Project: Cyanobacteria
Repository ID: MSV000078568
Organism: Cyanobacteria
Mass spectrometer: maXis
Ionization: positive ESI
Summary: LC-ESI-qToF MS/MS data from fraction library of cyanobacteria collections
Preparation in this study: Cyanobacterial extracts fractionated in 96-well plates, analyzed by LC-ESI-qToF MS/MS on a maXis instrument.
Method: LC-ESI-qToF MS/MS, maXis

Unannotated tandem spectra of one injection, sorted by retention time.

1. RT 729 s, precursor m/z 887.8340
609.269 100
591.258 91
610.271 68
226.949 41
549.247 39
608.263 36
531.236 28
559.236 27
869.566 17
592.260 17
362.921 15
566.886 14
569.366 13
550.252 13

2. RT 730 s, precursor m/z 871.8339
593.271 100
592.266 38
226.949 38
533.254 35
594.280 26
534.256 23
158.965 18
566.888 14
362.923 13
363.918 10
634.899 10
430.914 8
567.907 6
615.898 6

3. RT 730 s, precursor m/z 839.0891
226.950 100
566.889 48
702.862 35
430.911 23
634.870 22
498.900 20
362.924 19
158.961 15
567.288 10
504.617 8
90.952 8
565.903 7
837.553 7
568.921 7

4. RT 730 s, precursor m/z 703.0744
226.950 100
430.914 100
498.904 39
362.923 34
158.962 33
566.887 27
294.938 18
701.396 12
137.036 11
431.910 11
569.388 10
669.450 10
363.937 9
564.422 9

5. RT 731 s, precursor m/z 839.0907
226.951 100
702.866 56
566.890 55
430.912 50
634.874 30
362.927 25
770.854 17
158.962 16
498.900 16
703.863 9
499.908 8
567.891 8
441.298 8
227.952 7

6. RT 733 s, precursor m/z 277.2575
224.248 100
207.040 98
275.125 91
195.095 78
275.021 76
235.122 75
233.163 67
275.167 60

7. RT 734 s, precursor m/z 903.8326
226.951 100
770.848 29
158.963 27
362.926 26
575.268 25
634.874 20
702.869 19
631.256 17
566.885 15
520.251 14
294.938 13
581.223 13
515.250 13
661.311 12

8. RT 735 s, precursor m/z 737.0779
226.950 100
430.915 44
158.964 20
566.887 18
735.494 16
498.900 13
362.925 13
229.962 10
268.966 10
233.115 9
409.207 9
128.171 9
499.895 8
228.952 8

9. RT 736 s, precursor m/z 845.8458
567.295 100
568.302 36
226.950 35
430.905 33
566.290 26
362.925 23
378.890 18
565.230 17
158.963 13
817.544 12
200.951 12
227.956 11
652.872 11
306.159 11

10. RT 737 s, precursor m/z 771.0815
226.949 100
430.915 40
362.923 31
498.898 27
566.888 19
158.962 17
634.879 16
499.904 9
752.568 8
364.287 7
229.006 7
702.869 6
706.994 6
498.730 5

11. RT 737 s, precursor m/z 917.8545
551.265 100
552.267 61
226.949 51
430.909 34
591.252 34
637.300 33
915.594 32
553.268 31
620.294 26
607.248 23
619.286 22
831.573 21
498.910 20
362.923 20

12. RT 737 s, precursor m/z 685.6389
226.949 100
362.929 87
255.020 70
283.260 67
388.883 65
288.125 64
456.850 61
158.963 57
430.920 55
383.248 54
571.376 54
107.962 53
265.957 52
320.863 51

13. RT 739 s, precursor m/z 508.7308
441.293 100
140.960 37
285.354 35
158.965 35
479.038 34
371.162 34
176.953 33
506.572 30
102.087 29
506.077 29
256.296 28
471.804 28
506.529 28
464.509 27

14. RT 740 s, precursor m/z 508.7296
441.294 100
442.299 77
226.947 43
339.383 35
303.159 34
441.354 32
438.244 30
467.792 30
271.317 29
447.897 28
506.848 28
284.325 27
506.565 27
430.909 26

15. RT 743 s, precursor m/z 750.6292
709.382 100
710.384 43
711.381 37
712.381 18
713.389 5
653.312 4
693.349 4
216.921 2
321.860 2
694.339 2
695.347 2
694.421 2

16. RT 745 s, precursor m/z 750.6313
709.378 100
711.376 54
710.382 50
712.378 31
713.390 7
226.947 6
695.349 4
694.354 4
653.311 3
710.571 3
655.314 3
710.282 3
521.210 2
158.967 2

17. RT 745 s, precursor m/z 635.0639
362.924 100
430.911 82
226.949 61
158.963 53
498.897 21
570.389 20
633.401 17
364.917 15
569.382 15
566.889 13
294.941 12
227.952 12
430.755 11
358.098 10

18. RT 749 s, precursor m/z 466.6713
226.950 100
158.963 30
265.959 26
362.927 24
294.934 19
430.916 18
225.252 14
294.983 14
329.283 14
460.792 14
464.524 13
152.989 12
200.952 12
305.210 12

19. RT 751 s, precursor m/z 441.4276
441.429 100
371.272 4
406.343 3
364.400 3
307.212 3
413.264 3
423.709 3
371.314 3
438.909 3
127.004 3
241.113 3
385.064 3
439.117 3
385.923 3

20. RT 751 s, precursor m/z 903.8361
227.017 100
363.033 28
771.087 24
635.062 18
431.038 18
499.048 18
295.026 15
703.066 15
159.010 12
903.836 11
161.015 10
567.069 9
839.097 8
520.405 8
